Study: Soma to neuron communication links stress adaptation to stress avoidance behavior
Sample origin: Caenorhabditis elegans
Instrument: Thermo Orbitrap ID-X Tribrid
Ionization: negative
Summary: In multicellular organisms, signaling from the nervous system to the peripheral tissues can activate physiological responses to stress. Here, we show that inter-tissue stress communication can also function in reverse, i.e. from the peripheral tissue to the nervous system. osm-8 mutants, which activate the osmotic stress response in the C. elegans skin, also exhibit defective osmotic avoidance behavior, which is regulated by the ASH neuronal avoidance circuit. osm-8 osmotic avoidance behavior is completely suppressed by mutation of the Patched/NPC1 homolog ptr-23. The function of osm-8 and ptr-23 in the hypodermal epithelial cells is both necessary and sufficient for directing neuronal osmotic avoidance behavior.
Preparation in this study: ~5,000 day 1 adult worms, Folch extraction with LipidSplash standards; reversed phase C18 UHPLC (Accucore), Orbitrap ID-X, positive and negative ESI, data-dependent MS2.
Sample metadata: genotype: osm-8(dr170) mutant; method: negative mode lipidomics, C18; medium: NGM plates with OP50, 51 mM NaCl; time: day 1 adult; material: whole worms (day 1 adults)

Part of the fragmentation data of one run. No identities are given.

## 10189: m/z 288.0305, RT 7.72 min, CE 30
strong (>30%): 59.014
medium (5-30%): 185.964 203.973 227.973
weak (<5%): 228.981

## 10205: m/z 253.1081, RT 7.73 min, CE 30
strong (>30%): 209.155
medium (5-30%): 59.014 65.970 164.996 171.103

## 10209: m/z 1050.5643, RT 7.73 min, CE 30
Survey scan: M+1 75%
strong (>30%): 141.017
medium (5-30%): 146.040 469.321

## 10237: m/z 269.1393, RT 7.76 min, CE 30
strong (>30%): 184.786

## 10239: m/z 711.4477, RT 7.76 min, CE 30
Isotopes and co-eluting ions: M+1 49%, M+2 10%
strong (>30%): 100.934 186.401 225.751 391.610 663.632

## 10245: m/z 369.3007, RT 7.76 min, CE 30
strong (>30%): 59.014 226.278 321.140 369.304

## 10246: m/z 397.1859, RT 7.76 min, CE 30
strong (>30%): 51.515 64.414 171.613

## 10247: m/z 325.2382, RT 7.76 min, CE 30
strong (>30%): 118.844 325.238

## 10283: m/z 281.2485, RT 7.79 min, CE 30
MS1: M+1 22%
strong (>30%): 281.249
weak (<5%): 281.141 281.183 281.331

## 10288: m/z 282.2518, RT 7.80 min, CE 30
strong (>30%): 282.253
medium (5-30%): 54.418 56.148 97.275

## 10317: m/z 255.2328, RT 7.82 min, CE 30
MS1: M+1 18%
strong (>30%): 255.233
weak (<5%): 173.045

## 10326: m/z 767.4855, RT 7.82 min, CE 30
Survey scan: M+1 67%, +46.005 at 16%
strong (>30%): 255.234 301.218
medium (5-30%): 89.726 93.358 101.682
